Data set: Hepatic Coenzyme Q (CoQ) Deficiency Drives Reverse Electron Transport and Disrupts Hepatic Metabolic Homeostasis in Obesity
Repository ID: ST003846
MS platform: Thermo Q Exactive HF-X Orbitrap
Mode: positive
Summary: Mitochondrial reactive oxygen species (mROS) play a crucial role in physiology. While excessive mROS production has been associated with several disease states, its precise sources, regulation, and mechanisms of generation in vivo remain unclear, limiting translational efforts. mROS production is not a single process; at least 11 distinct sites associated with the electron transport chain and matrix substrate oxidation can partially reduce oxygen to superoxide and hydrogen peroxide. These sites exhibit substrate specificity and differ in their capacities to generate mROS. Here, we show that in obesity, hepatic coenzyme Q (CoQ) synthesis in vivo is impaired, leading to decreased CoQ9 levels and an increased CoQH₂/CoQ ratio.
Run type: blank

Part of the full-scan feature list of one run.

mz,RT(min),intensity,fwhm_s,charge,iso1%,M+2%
328.988,4.22,9.8e3,32,-,-,-
540.777,4.22,8.4e3,14,-,-,-
440.829,4.24,2.6e4,26,-,-,-
416.868,4.24,2.4e4,95,-,-,-
166.086,4.24,2.0e4,30,-,-,-
281.090,4.24,1.7e4,38,-,-,-
178.142,4.24,1.6e4,144,-,-,-
140.107,4.24,1.6e4,52,-,-,-
145.015,4.24,1.6e4,21,-,-,-
196.154,4.24,1.5e4,26,-,-,-
233.201,4.24,1.4e4,40,-,-,-
480.822,4.24,1.3e4,47,-,-,-
570.847,4.24,1.3e4,21,-,-,-
225.196,4.24,1.1e4,27,-,-,-
148.112,4.24,9.2e3,27,-,-,-
147.013,4.24,9.1e3,12,-,-,-
159.157,4.24,7.4e3,19,-,-,-
128.071,4.27,2.9e4,10,-,-,-
343.004,4.27,2.7e4,44,-,-,-
197.165,4.27,2.7e4,45,-,-,-
163.123,4.27,2.7e4,54,-,-,-
155.070,4.27,2.6e4,16,-,-,-
239.002,4.27,2.5e4,6,-,-,-
136.074,4.27,2.4e4,40,-,-,-
243.134,4.27,2.4e4,8,-,-,-
351.099,4.27,2.3e4,15,-,-,-
100.076,4.27,2.3e4,23,-,-,-
314.147,4.27,2.2e4,45,-,-,-
276.196,4.27,2.1e4,8,-,-,-
316.188,4.27,2.0e4,26,-,-,-
221.138,4.27,2.0e4,30,-,-,-
106.087,4.27,2.0e4,51,-,-,-
371.163,4.27,1.8e4,13,-,-,-
281.049,4.27,1.8e4,8,-,-,-
287.092,4.27,1.7e4,13,-,-,-
337.143,4.27,1.6e4,9,-,-,-
239.217,4.27,1.6e4,20,-,-,-
184.920,4.27,1.6e4,38,-,-,-
257.100,4.27,1.5e4,24,-,-,-
130.087,4.27,1.5e4,32,-,-,-
302.144,4.27,1.5e4,27,-,-,-
251.056,4.27,1.4e4,8,-,-,-
244.191,4.27,1.4e4,18,-,-,-
180.063,4.27,1.3e4,35,-,-,-
429.240,4.27,1.2e4,14,-,-,-
132.102,4.27,1.2e4,17,-,-,-
132.965,4.27,1.1e4,24,-,-,-
163.112,4.27,1.1e4,78,-,-,-
419.316,4.27,1.1e4,42,-,-,-
330.098,4.27,1.0e4,9,-,-,-
185.081,4.27,9.4e3,6,-,-,-
125.071,4.27,9.2e3,10,-,-,-
477.310,4.27,9.2e3,16,-,-,-
259.191,4.27,9.2e3,14,-,-,-
182.118,4.27,8.8e3,8,-,-,-
101.060,4.27,8.1e3,11,-,-,-
193.170,4.27,7.7e3,29,-,-,-
338.163,4.27,7.6e3,6,-,-,-
381.298,4.30,3.1e4,10,-,-,-
130.967,4.30,3.0e4,10,-,-,-
172.097,4.30,2.8e4,17,-,-,-
380.875,4.30,2.7e4,31,-,-,-
189.074,4.30,2.7e4,24,-,-,-
386.124,4.30,2.6e4,13,-,-,-
141.066,4.30,2.6e4,6,-,-,-
446.847,4.30,2.4e4,14,-,-,-
250.892,4.30,2.4e4,43,-,-,-
289.071,4.30,2.2e4,8,-,-,-
164.991,4.30,2.1e4,38,-,-,-
424.864,4.30,2.1e4,23,-,-,-
196.181,4.30,2.1e4,51,-,-,-
195.073,4.30,2.1e4,60,-,-,-
293.102,4.30,2.0e4,8,-,-,-
486.865,4.30,1.9e4,28,-,-,-
118.065,4.30,1.9e4,34,-,-,-
290.884,4.30,1.9e4,30,-,-,-
261.110,4.30,1.9e4,22,-,-,-
252.928,4.30,1.9e4,21,-,-,-
180.102,4.30,1.9e4,24,-,-,-
136.062,4.30,1.8e4,16,-,-,-
211.181,4.30,1.7e4,49,-,-,-
165.102,4.30,1.6e4,15,-,-,-
239.082,4.30,1.6e4,116,-,-,-
295.098,4.30,1.6e4,14,-,-,-
352.876,4.30,1.5e4,45,-,-,-
182.081,4.30,1.5e4,6,-,-,-
86.061,4.30,1.4e4,42,-,-,-
227.176,4.30,1.4e4,65,-,-,-
252.123,4.30,1.4e4,8,-,-,-
106.066,4.30,1.3e4,32,-,-,-
226.108,4.30,1.3e4,9,-,-,-
546.794,4.30,1.3e4,9,-,-,-
315.087,4.30,1.3e4,21,-,-,-
208.939,4.30,1.2e4,29,-,-,-
324.147,4.30,1.2e4,14,-,-,-
138.092,4.30,1.1e4,48,-,-,-
303.087,4.30,1.1e4,8,-,-,-
70.066,4.30,1.1e4,14,-,-,-
356.913,4.30,1.1e4,18,-,-,-
266.173,4.30,1.1e4,23,-,-,-
183.149,4.30,1.0e4,33,-,-,-
114.070,4.30,9.6e3,58,-,-,-
126.092,4.30,9.5e3,24,-,-,-
193.144,4.30,8.7e3,26,-,-,-
705.583,4.32,2.6e4,26,1,46,-
231.066,4.32,2.5e4,8,-,-,-
316.921,4.32,2.4e4,29,-,-,-
700.627,4.32,2.1e4,49,1,62,-
197.130,4.32,2.0e4,21,-,-,-
247.227,4.32,2.0e4,29,-,-,-
345.002,4.32,1.9e4,50,-,-,-
380.901,4.32,1.7e4,20,-,-,-
261.076,4.32,1.7e4,10,-,-,-
195.173,4.32,1.6e4,27,-,-,-
83.086,4.32,1.5e4,48,-,-,-
113.060,4.32,1.5e4,45,-,-,-
464.883,4.32,1.4e4,24,-,-,-
156.138,4.32,1.4e4,71,-,-,-
126.128,4.32,1.4e4,17,-,-,-
101.108,4.32,1.3e4,39,-,-,-
263.056,4.32,1.3e4,11,-,-,-
251.047,4.32,1.2e4,45,-,-,-
430.162,4.32,1.2e4,9,-,-,-
155.143,4.32,8.4e3,11,-,-,-
198.185,4.32,8.2e3,15,-,-,-
184.145,4.35,2.2e4,9,-,-,-
157.084,4.35,2.1e4,49,-,-,-
394.301,4.35,1.6e4,83,-,-,-
94.066,4.35,1.4e4,65,-,-,-
236.176,4.35,1.3e4,20,-,-,-
294.228,4.35,1.1e4,14,-,-,-
130.958,4.35,1.0e4,31,-,-,-
224.176,4.35,6.9e3,14,-,-,-
143.118,4.38,2.6e4,17,-,-,-
219.186,4.38,1.4e4,70,-,-,-
121.029,4.38,6.0e3,11,-,-,-
154.947,4.40,3.0e4,33,-,-,-
292.876,4.40,2.5e4,32,-,-,-
275.945,4.40,1.7e4,60,-,-,-
88.113,4.40,1.5e4,11,-,-,-
196.145,4.43,2.6e4,23,-,-,-
179.126,4.43,1.8e4,62,-,-,-
269.209,4.43,9.8e3,24,-,-,-
166.134,4.43,9.2e3,15,-,-,-
226.905,4.45,1.2e4,27,-,-,-
546.794,4.45,9.7e3,17,-,-,-
85.077,4.48,2.3e4,6,-,-,-
80.949,4.48,1.2e4,24,-,-,-
319.896,4.48,1.1e4,28,-,-,-
150.092,4.48,7.6e3,10,-,-,-
332.869,4.48,7.3e3,10,-,-,-
359.371,4.50,1.6e4,56,-,-,-
253.924,4.50,1.2e4,21,-,-,-
150.113,4.50,1.0e4,36,-,-,-
277.943,4.50,8.5e3,24,-,-,-
157.170,4.50,7.9e3,16,-,-,-
181.134,4.50,7.8e3,12,-,-,-
363.874,4.50,7.3e3,12,-,-,-
259.191,4.50,6.9e3,10,-,-,-
140.068,4.52,1.7e4,8,-,-,-
221.163,4.52,1.4e4,74,-,-,-
220.888,4.52,9.5e3,38,-,-,-
429.240,4.52,8.8e3,12,-,-,-
173.129,4.52,8.5e3,15,-,-,-
201.074,4.52,7.7e3,20,-,-,-
226.211,4.52,7.1e3,21,-,-,-
111.922,4.55,1.6e4,89,-,-,-
241.881,4.55,1.4e4,23,-,-,-
180.175,4.55,1.0e4,24,-,-,-
182.024,4.55,9.8e3,31,-,-,-
173.120,4.55,8.8e3,33,-,-,-
172.146,4.55,8.6e3,47,-,-,-
288.916,4.55,7.3e3,12,-,-,-
148.095,4.57,1.3e4,63,-,-,-
243.879,4.57,1.0e4,15,-,-,-
372.231,4.57,9.6e3,12,-,-,-
72.082,4.57,7.3e3,15,-,-,-
182.118,4.60,1.4e4,16,-,-,-
182.129,4.60,1.0e4,11,-,-,-
175.085,4.60,6.6e3,9,-,-,-
173.121,4.62,9.2e3,13,-,-,-
113.921,4.62,7.0e3,16,-,-,-
225.030,4.65,1.7e4,10,-,-,-
108.081,4.65,1.3e4,48,-,-,-
245.928,4.65,1.2e4,35,-,-,-
286.860,4.65,1.1e4,16,-,-,-
325.143,4.65,9.7e3,13,-,-,-
132.102,4.65,8.6e3,19,-,-,-
200.201,4.65,7.5e3,11,-,-,-
220.050,4.67,1.2e4,13,-,-,-
242.031,4.67,1.1e4,6,-,-,-
198.160,4.67,7.9e3,12,-,-,-
261.054,4.67,7.6e3,25,-,-,-
118.123,4.70,2.3e4,14,-,-,-
139.972,4.70,8.7e3,19,-,-,-
415.254,4.70,7.6e3,18,-,-,-
218.896,4.72,1.3e4,43,-,-,-
105.988,4.72,1.3e4,25,-,-,-
150.128,4.72,9.8e3,29,-,-,-
228.984,4.75,2.5e4,23,-,-,-
252.207,4.75,1.5e4,14,-,-,-
102.034,4.75,1.5e4,53,-,-,-
112.087,4.75,9.1e3,12,-,-,-
210.160,4.75,8.1e3,9,-,-,-
270.002,4.77,1.5e4,60,-,-,-
287.938,4.77,1.2e4,13,-,-,-
242.157,4.77,8.6e3,22,-,-,-
280.974,4.77,8.4e3,25,-,-,-
434.813,4.77,6.6e3,5,-,-,-
180.956,4.79,1.4e4,40,-,-,-
187.991,4.79,1.2e4,36,-,-,-
262.959,4.79,1.0e4,11,-,-,-
139.963,4.79,8.4e3,20,-,-,-
205.935,4.79,8.2e3,10,-,-,-
351.002,4.81,2.5e4,40,-,-,-
344.963,4.81,1.1e4,28,-,-,-
432.900,4.81,9.2e3,26,-,-,-
140.991,4.84,2.2e4,9,-,-,-
741.654,4.84,1.7e4,10,-,-,-
429.369,4.84,1.4e4,7,-,-,-
371.197,4.84,1.3e4,11,-,-,-
175.001,4.87,3.0e4,13,-,-,-
449.338,4.87,2.3e4,8,-,-,-
358.899,4.87,2.0e4,7,-,-,-
221.966,4.87,1.7e4,51,-,-,-
271.098,4.87,9.8e3,7,-,-,-
240.982,4.87,8.6e3,11,-,-,-
273.991,4.87,7.4e3,10,-,-,-
305.943,4.89,2.7e4,9,-,-,-
205.034,4.89,1.7e4,16,-,-,-
341.872,4.89,1.0e4,11,-,-,-
189.020,4.89,9.7e3,6,-,-,-
199.985,4.89,9.7e3,9,-,-,-
140.964,4.91,2.2e4,60,-,-,-
254.938,4.91,1.8e4,26,-,-,-
184.046,4.91,1.0e4,11,-,-,-
79.019,4.91,8.7e3,11,-,-,-
544.962,4.93,2.3e4,36,-,-,-
180.150,4.93,1.9e4,134,-,-,-
182.025,4.96,2.4e4,39,-,-,-
340.941,4.96,1.3e4,30,-,-,-
328.931,4.96,1.2e4,21,-,-,-
257.303,4.96,1.1e4,21,-,-,-
111.040,4.96,1.1e4,39,-,-,-
419.316,4.96,1.0e4,13,-,-,-
302.144,4.96,1.0e4,14,-,-,-
316.963,4.96,1.0e4,9,-,-,-
146.019,4.96,1.0e4,21,-,-,-
508.991,4.96,9.8e3,16,-,-,-
104.973,4.96,8.7e3,13,-,-,-
318.948,4.96,8.7e3,7,-,-,-
264.978,4.96,7.8e3,12,-,-,-
386.973,4.98,3.0e4,49,-,-,-
292.960,4.98,2.9e4,54,-,-,-
360.959,4.98,1.8e4,92,-,-,-
468.976,4.98,1.5e4,17,-,-,-
284.972,4.98,1.3e4,42,-,-,-
329.006,4.98,1.2e4,16,-,-,-
399.347,4.98,1.1e4,52,-,-,-
288.290,4.98,9.7e3,13,-,-,-
336.129,4.98,9.2e3,7,-,-,-
238.937,5.00,7.3e3,18,-,-,-
182.975,5.03,1.0e4,18,-,-,-
202.970,5.06,1.7e4,108,-,-,-
172.097,5.06,1.2e4,23,-,-,-
202.982,5.06,1.1e4,21,-,-,-
394.301,5.06,8.8e3,16,-,-,-
158.978,5.06,8.4e3,9,-,-,-
194.079,5.08,1.3e4,14,-,-,-
296.918,5.08,1.1e4,29,-,-,-
165.102,5.08,8.8e3,13,-,-,-
265.116,5.10,1.4e4,22,-,-,-
155.070,5.10,1.3e4,16,-,-,-
316.212,5.10,1.1e4,13,-,-,-
140.107,5.10,1.0e4,11,-,-,-
126.022,5.13,2.3e4,27,-,-,-
157.170,5.13,1.7e4,10,-,-,-
425.287,5.13,1.1e4,10,-,-,-
153.139,5.13,1.1e4,66,-,-,-
409.183,5.17,2.6e4,13,-,-,-
322.914,5.17,2.5e4,63,-,-,-
234.082,5.17,2.4e4,19,-,-,-
256.942,5.17,2.4e4,53,-,-,-
520.333,5.17,2.3e4,16,-,-,-
496.957,5.17,1.8e4,30,-,-,-
261.055,5.17,1.7e4,37,-,-,-
216.950,5.17,1.6e4,34,-,-,-
258.180,5.17,1.2e4,61,-,-,-
263.911,5.17,1.1e4,17,-,-,-
131.163,5.17,1.1e4,13,-,-,-
166.052,5.20,2.5e4,120,-,-,-
502.952,5.20,1.9e4,29,-,-,-
356.978,5.20,1.9e4,21,-,-,-
481.262,5.20,1.8e4,9,-,-,-
282.950,5.20,1.7e4,41,-,-,-
345.980,5.20,1.5e4,80,-,-,-
330.137,5.20,1.5e4,13,-,-,-
303.969,5.20,1.3e4,53,-,-,-
280.903,5.20,1.2e4,27,-,-,-
364.978,5.20,1.1e4,22,-,-,-
363.955,5.20,1.1e4,22,-,-,-
316.963,5.20,1.1e4,14,-,-,-
213.153,5.20,9.5e3,7,-,-,-
239.217,5.22,1.5e4,50,-,-,-
414.954,5.22,1.2e4,37,-,-,-
316.002,5.24,3.0e4,88,-,-,-
199.949,5.24,2.8e4,92,-,-,-
257.976,5.24,2.5e4,62,-,-,-
414.931,5.24,2.3e4,46,-,-,-
438.893,5.24,1.7e4,52,-,-,-
404.917,5.24,1.6e4,69,-,-,-
379.994,5.24,1.6e4,72,-,-,-
235.077,5.24,1.6e4,55,-,-,-
486.920,5.24,1.3e4,51,-,-,-
195.173,5.24,1.2e4,13,-,-,-
402.883,5.24,1.1e4,23,-,-,-
273.991,5.24,1.1e4,13,-,-,-
200.043,5.24,1.1e4,26,-,-,-
114.070,5.24,9.7e3,16,-,-,-
198.951,5.27,2.8e4,104,-,-,-
321.952,5.27,2.6e4,87,-,-,-
420.948,5.27,2.5e4,50,-,-,-
538.945,5.27,2.1e4,49,-,-,-
328.233,5.27,2.0e4,16,-,-,-
259.907,5.27,1.8e4,83,-,-,-
166.134,5.27,1.5e4,70,-,-,-
115.089,5.27,1.3e4,48,-,-,-
362.957,5.27,1.3e4,40,-,-,-
195.074,5.27,1.3e4,34,-,-,-
301.984,5.27,1.3e4,37,-,-,-
200.005,5.29,2.8e4,113,-,-,-
374.939,5.29,2.3e4,41,-,-,-
450.949,5.29,2.0e4,116,-,-,-
496.935,5.29,1.7e4,52,-,-,-
178.142,5.29,1.5e4,51,-,-,-
161.968,5.29,1.3e4,50,-,-,-
238.937,5.29,1.3e4,23,-,-,-
195.173,5.29,1.3e4,69,-,-,-
422.861,5.29,1.1e4,13,-,-,-
337.983,5.29,1.1e4,8,-,-,-
219.186,5.29,1.1e4,27,-,-,-
421.966,5.29,9.5e3,10,-,-,-
204.016,5.31,3.0e4,91,-,-,-
217.163,5.31,2.9e4,31,-,-,-
398.900,5.31,1.6e4,47,-,-,-
239.978,5.31,1.5e4,100,-,-,-
342.961,5.31,1.4e4,88,-,-,-
332.928,5.31,1.3e4,29,-,-,-
225.998,5.31,1.3e4,19,-,-,-
301.950,5.31,1.2e4,19,-,-,-
339.018,5.31,1.2e4,20,-,-,-
106.997,5.31,1.0e4,37,-,-,-
318.948,5.31,9.9e3,11,-,-,-
298.994,5.34,2.7e4,61,-,-,-
262.192,5.34,1.4e4,46,-,-,-
260.906,5.34,1.2e4,13,-,-,-
215.089,5.34,1.0e4,20,-,-,-
282.014,5.36,1.3e4,16,-,-,-
238.192,5.36,1.2e4,6,-,-,-
182.129,5.36,9.3e3,7,-,-,-
492.854,5.39,1.3e4,24,-,-,-
160.000,5.39,1.0e4,19,-,-,-
224.176,5.39,9.6e3,8,-,-,-
80.989,5.41,1.9e4,96,-,-,-
174.160,5.43,1.7e4,6,-,-,-
140.063,5.43,1.1e4,26,-,-,-
223.192,5.43,1.1e4,37,-,-,-
184.181,5.43,1.0e4,7,-,-,-
219.018,5.46,2.4e4,90,-,-,-
150.113,5.46,9.2e3,10,-,-,-
202.982,5.48,1.0e4,20,-,-,-
140.107,5.50,1.1e4,16,-,-,-
140.033,5.53,2.7e4,10,-,-,-
217.164,5.53,1.4e4,6,-,-,-
141.139,5.55,1.6e4,110,-,-,-
202.000,5.55,1.6e4,42,-,-,-
261.905,5.55,1.5e4,83,-,-,-
265.116,5.55,1.1e4,11,-,-,-
156.139,5.55,1.0e4,13,-,-,-
195.018,5.58,3.1e4,94,-,-,-
210.957,5.58,1.8e4,100,-,-,-
143.118,5.58,1.2e4,24,-,-,-
422.861,5.58,1.0e4,8,-,-,-
220.181,5.60,3.0e4,111,-,-,-
298.936,5.60,2.7e4,93,-,-,-
145.097,5.60,2.1e4,8,-,-,-
160.009,5.60,1.6e4,96,-,-,-
239.082,5.60,1.0e4,21,-,-,-
163.012,5.60,9.2e3,13,-,-,-
114.070,5.60,9.2e3,11,-,-,-
314.147,5.63,1.3e4,19,-,-,-
178.011,5.65,1.1e4,59,-,-,-
187.991,5.65,1.1e4,7,-,-,-
474.805,5.65,9.9e3,14,-,-,-
196.918,5.67,2.0e4,90,-,-,-
141.984,5.69,2.4e4,106,-,-,-
187.957,5.69,2.3e4,109,-,-,-
480.903,5.71,1.6e4,47,-,-,-
341.228,5.71,1.1e4,19,-,-,-
147.992,5.74,2.4e4,76,-,-,-
